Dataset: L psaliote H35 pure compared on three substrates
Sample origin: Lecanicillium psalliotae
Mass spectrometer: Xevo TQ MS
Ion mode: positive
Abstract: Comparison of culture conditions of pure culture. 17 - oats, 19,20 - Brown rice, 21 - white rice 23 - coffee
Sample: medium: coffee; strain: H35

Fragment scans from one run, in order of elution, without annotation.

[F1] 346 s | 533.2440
[148.0811,14] [158.0647,10] [175.0871,72] [176.0718,100] [176.0907,19] [177.0752,24] [193.0966,68] [194.0990,32] [363.7733,6] [363.7908,22] [408.7926,9] [411.2758,10] [450.2625,7] [453.7792,12] [493.2895,8] [507.3725,10] [514.4080,51] [515.3965,9] [515.4169,10] [517.3832,7] [531.4169,9] [533.2428,20]

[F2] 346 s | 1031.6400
[259.1677,26] [383.9039,33] [446.3411,32] [526.7499,24] [594.3322,38] [616.0598,38] [618.3312,23] [632.2065,23] [661.4901,25] [667.3242,24] [693.8981,25] [715.5995,26] [730.3987,24] [760.2825,26] [809.4114,33] [844.4075,32] [896.7562,26] [999.5689,33] [1001.4362,23] [1012.5963,32] [1016.6298,38] [1031.6519,100]

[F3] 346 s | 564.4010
[159.0816,37] [160.0776,41] [209.1281,37] [222.0872,40] [240.1013,36] [281.1552,27] [336.1903,30] [346.3189,35] [441.7973,36] [507.3630,39] [509.4120,38] [522.2750,28] [522.4018,100] [523.2374,27] [523.2763,48] [525.2324,42] [527.2301,25] [546.3686,53] [547.3476,26] [547.3841,34] [547.4227,25] [548.4103,34]

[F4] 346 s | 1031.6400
[159.1203,26] [225.1655,30] [345.2497,26] [377.3178,34] [407.2167,26] [509.0959,38] [543.1938,35] [556.4450,32] [572.2433,26] [582.4554,26] [602.3351,27] [636.2259,26] [666.3819,36] [690.5927,27] [700.7587,35] [722.7032,26] [728.4987,26] [730.5334,100] [858.2540,31] [955.4875,83] [976.6943,34] [999.5586,26]

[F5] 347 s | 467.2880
[160.0763,100] [201.1052,17] [368.3610,19] [386.1621,14] [387.1464,14] [429.1999,16] [450.3124,25] [450.3477,14] [451.3105,15] [452.3184,15] [458.3404,14]

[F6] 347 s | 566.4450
[311.2920,10] [368.3497,100] [369.3545,21] [547.4129,11]

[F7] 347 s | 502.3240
[132.0836,4] [160.0761,100] [161.0796,8] [175.0842,2] [177.1012,3] [445.2715,2] [451.3364,2] [459.3599,2] [461.2954,3] [462.1565,2] [463.2980,10] [463.3329,3] [464.2798,2] [469.3415,6] [470.3466,4] [483.3605,5] [483.3932,4] [484.3661,9] [484.3993,7] [485.3454,3] [485.3712,2] [486.3389,2]

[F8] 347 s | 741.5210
[110.0608,4] [138.0314,4] [160.0733,4] [165.0511,3] [222.1110,19] [251.1824,6] [252.1820,4] [279.2148,4] [364.1742,40] [365.1721,11] [377.3211,22] [378.3249,8] [452.1184,4] [598.4236,15] [599.4380,4] [599.5042,16] [600.5070,16] [601.5180,14] [602.5383,7] [603.5345,16] [712.4949,5] [741.5300,100]

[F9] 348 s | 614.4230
[145.0245,10] [145.0670,7] [160.0792,9] [264.2663,9] [277.1574,9] [321.1254,9] [335.1604,7] [336.1956,13] [337.1976,17] [339.2521,12] [463.3354,9] [555.2598,8] [574.3601,7] [595.5016,10] [596.4169,12] [596.4722,16] [597.4246,8] [598.3124,8] [598.3927,13] [598.4426,8] [599.4103,18] [614.4196,100]

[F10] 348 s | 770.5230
[135.0632,29] [339.2112,30] [377.3223,25] [499.2263,26] [529.3669,26] [629.5520,26] [638.4570,28] [685.5438,66] [686.5412,43] [698.5657,27] [737.3998,38] [737.4860,26] [740.5135,100] [741.5129,49] [751.4557,53] [751.5096,26] [752.4788,40] [753.4843,31] [753.5494,29] [754.5363,41] [768.5174,35] [768.5641,36]

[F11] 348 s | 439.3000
[165.0957,4] [239.1353,5] [301.2214,6] [356.1696,4] [357.1756,14] [395.2952,5] [397.2865,6] [399.3619,100] [400.3644,38] [401.1223,9] [401.2173,4] [401.3755,5] [407.2929,5] [421.2782,5] [422.3063,10] [423.2886,7] [423.3303,8] [424.3164,9]

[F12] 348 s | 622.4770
[160.0731,1] [171.0773,1] [199.1144,1] [213.1614,1] [271.1464,1] [331.2141,1] [348.2335,1] [503.8613,1] [561.4349,1] [579.4360,2] [579.4640,1] [580.4432,1] [587.4574,1] [593.4601,2] [603.3624,1] [604.4717,5] [605.4574,10] [606.4486,4] [606.4885,1] [607.4269,1] [607.4670,2] [622.4838,100]

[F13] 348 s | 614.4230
[237.7968,7] [277.1607,10] [336.1978,9] [337.1593,9] [393.3021,8] [420.3507,8] [475.1938,8] [534.2043,7] [535.2385,10] [552.2272,9] [573.3966,9] [581.3873,8] [588.3999,9] [595.4721,10] [596.4492,9] [596.4790,17] [597.4708,9] [598.2238,8] [598.4111,8] [599.2661,10] [614.4196,100]

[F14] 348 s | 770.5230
[135.1169,34] [184.0748,46] [227.1427,33] [313.2752,29] [364.1661,30] [516.6649,43] [667.3681,32] [685.5280,100] [686.5294,46] [728.4063,34] [738.4659,53] [738.5140,44] [739.5247,40] [741.5248,53] [741.7799,29] [751.5613,50] [752.4982,71] [752.5411,60] [753.4181,31] [754.5123,29] [768.5412,45] [768.5800,51]

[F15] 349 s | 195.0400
[110.0726,7] [113.9661,4] [115.9653,5] [138.0667,100] [139.0691,7] [155.0843,4] [180.0928,5]

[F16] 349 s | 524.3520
[86.0975,3] [104.1068,9] [125.0020,3] [146.0611,2] [160.0769,2] [163.0726,3] [174.0552,4] [174.0671,2] [184.0736,53] [185.0750,4] [283.1674,1] [423.2492,6] [437.2957,2] [438.3078,1] [466.3077,1] [483.3069,100] [484.3112,34] [485.3144,5] [506.3589,17] [507.3589,7] [508.3442,1] [509.3762,4]

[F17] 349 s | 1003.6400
[371.1633,15] [573.2875,18] [574.3001,11] [575.3054,100] [576.3025,17] [799.4418,20] [801.4188,11] [803.4492,28] [804.4372,8] [943.5521,27] [1001.5375,11] [1001.5881,17]

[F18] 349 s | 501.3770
[160.0770,100] [161.0800,20] [460.0762,3] [461.2206,3] [461.2964,3] [461.3672,5] [463.2175,6] [463.2827,44] [464.2882,7] [466.3748,5] [469.3397,20] [470.3422,8] [471.3407,3] [482.3322,3] [483.3315,5] [483.3604,4] [483.3890,9] [484.3593,8] [484.3885,7] [485.3575,4]

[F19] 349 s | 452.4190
[81.0705,19] [176.0694,15] [302.1380,16] [311.2921,94] [312.2946,26] [328.3212,100] [329.3347,34] [369.3591,59] [413.2661,14] [415.2306,13] [423.2902,17] [424.3119,24] [434.2973,22] [435.2937,14] [437.2969,15] [437.3479,15]

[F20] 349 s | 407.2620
[179.1432,42] [209.1290,36] [227.1436,67] [229.1571,33] [263.1435,36] [265.1614,33] [281.1584,34] [282.1602,24] [282.1956,23] [282.2079,41] [283.1755,44] [283.2001,47] [319.2091,44] [327.1552,29] [369.1600,25] [375.3036,31] [389.2838,100] [390.2887,36]

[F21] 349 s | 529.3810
[132.0808,2] [160.0761,62] [161.0788,7] [175.0858,2] [276.2681,2] [334.3094,1] [352.3209,3] [493.3788,13] [494.3734,11] [495.3739,2] [511.3899,100] [512.3912,41] [513.3921,10] [514.3942,1]

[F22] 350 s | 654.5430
[329.1838,2] [477.3074,2] [478.3173,2] [652.5313,15] [654.5355,100]

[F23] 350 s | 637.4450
[159.1160,2] [160.0768,2] [244.0888,1] [358.7820,3] [508.3573,2] [592.2938,2] [593.3007,2] [594.3201,1] [595.3113,2] [596.2933,2] [598.3101,2] [599.2864,5] [599.3119,4] [602.4684,2] [605.4468,2] [612.3195,1] [618.4536,2] [619.4326,3] [619.4731,4] [620.4733,3] [622.4989,2] [637.4492,100]

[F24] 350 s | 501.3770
[160.0765,24] [161.0813,6] [461.2261,5] [463.2853,54] [463.3190,7] [464.2879,10] [482.3380,4] [483.3623,8] [484.3582,5] [484.3992,5] [501.3784,100]

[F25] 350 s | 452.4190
[160.0747,52] [291.2469,70] [291.7500,66] [328.3190,34] [369.3495,90] [410.0633,33] [413.2686,85] [415.2331,39] [424.2871,50] [424.3271,100] [434.2891,35] [435.2984,38] [437.3062,33] [438.3052,34]

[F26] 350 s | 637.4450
[160.0760,2] [263.0702,2] [276.1829,3] [358.7872,3] [506.3727,2] [510.2390,2] [596.2397,2] [596.3189,2] [597.1614,3] [599.2950,9] [606.2640,2] [618.4480,4] [618.4814,2] [619.3126,2] [619.4689,3] [620.4203,4] [620.4896,4] [621.4422,2] [621.4875,2] [622.3365,2] [633.5214,4] [637.4421,100]

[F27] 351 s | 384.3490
[72.0816,5] [90.0914,3] [329.1658,4] [339.3247,100] [340.3306,25] [341.3349,6] [343.1115,2]

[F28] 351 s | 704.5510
[96.0445,1] [313.2722,1] [392.2798,2] [448.3057,1] [674.4770,2] [675.4789,1] [686.5226,1] [686.5544,1] [688.4953,1] [704.5450,100]

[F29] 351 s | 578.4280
[147.1187,19] [160.0789,39] [200.1056,26] [228.0675,57] [267.1102,100] [284.1376,17] [299.2367,24] [364.1693,16] [492.2368,31] [520.2247,17] [521.3495,18] [531.4008,18] [538.2532,43] [540.2892,51] [549.4144,53] [558.3014,26] [561.3897,47] [562.3551,26] [563.3395,22]

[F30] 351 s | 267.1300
[105.0759,37] [155.0844,39] [159.0784,36] [171.0772,46] [171.1178,32] [173.0922,32] [181.1015,70] [184.0353,33] [196.1096,41] [197.1348,37] [207.1208,100] [209.1312,41] [211.1107,78] [223.1442,61] [225.0678,37] [225.1279,78] [227.0885,33] [228.0288,41] [228.2332,52] [238.1718,38] [251.1400,44] [253.1557,43]

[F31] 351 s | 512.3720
[160.0759,100] [161.0777,6] [185.0707,6] [202.0896,18] [334.3122,10] [341.2050,8] [447.3300,17] [448.3238,6] [465.3365,31] [466.3363,19] [466.3636,8] [467.3486,8] [493.3251,12] [493.3772,29] [494.3386,9] [494.3707,24] [494.3914,8] [495.3407,9] [495.3792,5] [495.4079,5] [496.3137,7] [497.3720,5]

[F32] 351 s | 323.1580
[98.9614,11] [115.9647,6] [174.8628,20] [183.1178,13] [202.8579,31] [215.8889,80] [216.8900,8] [243.8837,100] [266.9909,7] [267.0042,6] [275.1803,7] [277.1918,13] [279.2119,8] [281.0551,17] [281.2673,28] [282.0535,16] [282.2643,8] [284.0934,8] [285.0996,83] [285.1635,6] [286.1152,7] [307.2016,7]

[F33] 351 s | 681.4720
[157.0957,2] [245.2269,2] [262.2527,3] [280.2636,3] [282.2816,2] [300.2957,3] [437.2555,2] [646.6294,2] [648.4460,2] [650.5131,9] [651.4952,2] [651.5260,3] [652.4973,2] [652.5309,2] [664.4491,3] [664.6205,12] [665.4532,2] [665.6302,6] [666.4150,2] [666.6389,2] [679.5542,6] [681.4770,100]

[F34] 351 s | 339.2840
[160.0758,5] [230.8700,5] [301.0623,31] [301.0766,100] [302.0702,6] [302.0864,6] [321.1803,9] [323.2039,10]

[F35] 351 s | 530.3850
[132.0832,5] [160.0750,78] [161.0784,7] [174.0550,4] [175.0881,8] [176.0681,5] [202.0877,8] [259.2437,11] [276.2686,100] [277.2707,25] [450.1868,4] [491.2904,8] [493.3738,11] [494.3754,9] [495.3853,4] [511.3880,100] [512.3928,53] [513.3702,5] [513.4028,8]

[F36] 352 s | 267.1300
[83.0523,13] [95.0839,18] [157.1051,18] [163.1128,12] [171.1127,13] [181.1000,15] [183.0786,14] [183.1151,16] [189.0241,15] [195.1155,22] [197.0923,24] [207.1166,16] [211.1442,13] [213.1570,17] [223.1529,14] [225.1326,21] [228.2252,18] [229.0572,13] [251.1748,19] [252.1411,13] [253.1673,15] [267.1317,100]

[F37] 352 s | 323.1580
[98.9624,11] [174.8613,8] [199.8957,6] [201.0991,6] [202.8592,22] [213.8871,9] [215.8889,99] [216.8895,8] [241.8830,8] [243.8852,100] [244.8859,10] [277.1577,10] [277.1977,11] [280.1486,7] [281.0534,11] [281.1501,10] [281.2704,14] [282.0546,9] [284.2956,9] [285.1014,96] [286.1044,21] [323.1565,19]

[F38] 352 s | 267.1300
[145.1016,58] [157.1019,41] [159.1208,40] [195.1211,43] [201.0489,43] [205.1080,61] [209.1320,45] [211.0806,44] [211.1013,39] [211.1111,44] [211.1549,48] [221.1324,40] [223.1464,47] [225.1313,56] [225.1648,51] [228.2290,100] [239.1822,95] [252.0970,69] [253.1036,51]

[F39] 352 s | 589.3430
[399.1959,13] [401.2083,17] [419.2208,22] [420.2196,9] [447.2212,9] [463.2076,8] [481.3444,15] [483.3263,19] [484.3246,8] [497.3411,18] [511.3170,10] [525.3337,39] [526.3386,21] [527.3517,49] [528.3518,21] [543.3451,100] [544.3501,41] [545.3589,13] [553.3312,10] [571.3436,64] [572.3410,31] [573.3495,10]

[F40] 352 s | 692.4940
[377.3171,3] [524.2553,1] [525.2622,2] [567.2541,2] [568.2610,3] [569.2487,4] [632.4656,6] [633.4710,3] [650.5152,4] [651.4908,1] [651.5289,2] [652.5259,4] [653.5425,2] [660.4628,100] [661.4645,44] [662.4678,9] [663.4731,1] [673.4894,1] [692.4907,48]

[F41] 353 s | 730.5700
[392.2747,100] [700.4834,72] [701.5107,36] [712.4925,45] [712.5544,31] [713.4851,39] [714.4323,31]

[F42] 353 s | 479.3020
[160.0752,26] [405.3582,24] [434.3046,25] [437.3061,14] [438.2452,13] [439.2262,18] [449.3685,14] [450.3619,30] [450.3802,67] [451.3735,25] [461.3163,100] [462.3226,28] [463.2987,20] [463.3350,13] [464.3197,28]

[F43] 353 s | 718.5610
[126.0248,10] [141.0484,60] [142.0500,5] [143.0443,2] [279.2188,2] [577.5174,7] [578.5278,2] [658.4858,6] [659.4819,3] [660.4748,2] [660.5031,4] [686.4784,100] [687.4833,45] [688.4882,34] [689.4965,10] [699.5204,2] [700.4348,2] [702.4956,1] [702.5379,2] [703.4439,2] [703.4923,2] [718.5626,86]

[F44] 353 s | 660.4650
[249.1317,2] [270.0456,2] [347.1778,1] [429.0677,1] [464.7607,1] [468.1101,1] [495.2701,3] [530.3680,1] [541.2101,1] [551.3262,6] [551.3484,3] [607.3934,21] [619.4393,1] [641.4666,1] [642.3820,1] [642.4454,3] [642.4836,3] [643.4524,3] [643.4850,1] [643.5056,1] [644.4440,2] [660.4713,100]

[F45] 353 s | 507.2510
[147.1100,16] [160.0754,16] [184.0749,100] [185.0785,20] [341.3033,23] [367.8046,20] [368.3538,53] [385.8168,26] [424.1464,65] [425.1449,29] [426.1426,39] [427.1434,24] [461.1501,17] [465.3089,37] [465.3452,42] [466.3391,20] [467.3124,21] [467.3379,34] [488.3092,21] [489.3582,17] [490.3650,18] [490.3963,16]

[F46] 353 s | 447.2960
[153.1034,88] [215.0305,17] [229.0846,17] [319.1693,17] [330.1647,26] [331.1659,51] [332.1720,100] [333.1821,15] [404.3547,31] [405.2850,16] [408.2890,17] [420.3445,29] [428.2952,15] [429.7339,17] [431.3020,24]

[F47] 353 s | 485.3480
[160.0759,100] [161.0779,7] [209.0900,7] [331.1769,10] [367.7979,6] [374.1864,7] [409.1502,9] [447.2935,9] [447.3299,10] [453.2636,6] [467.3611,13] [468.3426,7] [468.3656,12] [469.3348,6] [469.3700,8] [470.3844,15]

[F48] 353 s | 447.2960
[153.1028,34] [330.1689,12] [331.1722,41] [332.1769,100] [333.1723,38] [333.1864,15] [335.1768,13] [404.3548,17] [406.2015,12] [406.2386,14] [415.2404,19] [431.3069,13] [447.2975,97]

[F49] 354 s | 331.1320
[145.1010,42] [187.0021,31] [201.1647,40] [229.1132,33] [231.0607,36] [249.0954,30] [251.0690,41] [252.0912,41] [261.0520,30] [289.0904,100] [289.1230,38] [291.0880,29] [291.1027,70] [291.1362,34]

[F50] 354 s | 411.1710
[170.9944,3] [185.0092,4] [199.0288,3] [231.0157,2] [243.0153,7] [245.0280,3] [257.0326,6] [271.0477,2] [299.0746,3] [313.0966,2] [327.1081,3] [329.1106,3] [329.1552,5] [329.1794,6] [330.1553,4] [330.1762,2] [331.1723,100] [332.1738,31] [333.1725,4] [338.1744,7] [339.1780,5] [409.1877,5]

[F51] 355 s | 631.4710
[282.2813,2] [295.1719,2] [313.1723,3] [314.1780,2] [331.1933,3] [332.1720,1] [393.7074,1] [569.3248,1] [589.2647,2] [589.4981,2] [590.3875,1] [590.5068,2] [594.4497,2] [597.3988,1] [602.3072,1] [612.4618,54] [613.4641,27] [614.3943,2] [614.4595,7] [629.3920,1] [631.4742,100]

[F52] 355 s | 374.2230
[131.0023,6] [183.1169,7] [197.1213,6] [250.1696,5] [251.1791,10] [263.2359,3] [266.9976,5] [293.2262,9] [307.2447,3] [319.1955,8] [330.1574,3] [331.1417,3] [331.1688,7] [332.1389,3] [332.1744,57] [333.1515,23] [333.1792,18] [334.1684,20] [335.1664,100] [336.1698,19] [355.0717,4] [356.0692,4]

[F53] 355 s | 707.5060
[96.0470,32] [377.3232,26] [394.2957,27] [660.4578,43] [660.4822,33] [667.3707,28] [669.4620,100] [674.4728,75] [675.4736,48] [688.4982,79] [689.4979,31] [705.5098,39]

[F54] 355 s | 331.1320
[131.0850,45] [153.0238,32] [170.0036,31] [170.9982,100] [177.0199,47] [197.0070,30] [198.0196,26] [219.8909,43] [225.0415,59] [247.8792,29] [248.0690,33] [251.0647,40] [289.0935,31] [289.1344,28] [291.0998,38] [331.1355,79]

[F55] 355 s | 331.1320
[124.9920,53] [136.9890,48] [139.0070,53] [151.0061,48] [156.9778,62] [163.0074,36] [170.9883,61] [170.9995,100] [185.0113,98] [191.0340,47] [197.0164,41] [223.0280,59] [225.0399,77] [237.0338,35] [251.0671,48] [279.0917,81] [289.0931,40] [289.1488,41] [290.0937,76] [293.1466,34] [314.2603,58] [317.0923,49]

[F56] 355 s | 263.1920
[81.0695,75] [119.0857,58] [123.1162,62] [149.1310,49] [156.9797,61] [161.1292,41] [171.0784,41] [181.0634,39] [193.0979,44] [195.1163,41] [207.0315,100] [208.0293,43] [221.9790,43] [223.1051,44] [225.0308,40] [225.0409,65] [225.0554,39] [235.1488,60] [237.1636,45] [245.2304,77] [249.1578,44]

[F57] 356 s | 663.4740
[388.2318,1] [495.2622,1] [551.3293,3] [552.3264,2] [607.3920,6] [608.3938,3] [644.4883,1] [645.4672,1] [663.4700,100]

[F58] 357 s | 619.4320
[342.1368,1] [592.3805,1] [594.3835,1] [604.3914,1] [619.4400,100]

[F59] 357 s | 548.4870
[105.0724,4] [147.1188,4] [161.1331,3] [259.2410,25] [272.2502,7] [272.2653,7] [276.2686,100] [277.2488,7] [277.2718,27] [294.2782,19] [295.2799,3] [338.3091,5] [368.3157,10] [504.3881,3] [507.3080,16] [508.3073,3] [510.2823,3] [519.3756,5] [521.3862,5] [530.3191,3] [530.4948,29] [531.4974,8]

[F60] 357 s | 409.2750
[156.9803,16] [170.9954,23] [181.0552,19] [243.0162,22] [257.0339,22] [259.0485,18] [268.1814,27] [271.0457,17] [282.2045,16] [285.0691,18] [285.1853,21] [327.1413,17] [330.1725,16] [331.1723,100] [335.1583,26] [338.1766,46] [339.1643,17] [369.1498,20] [371.2753,64] [381.3119,22] [391.3001,70] [392.2975,17]
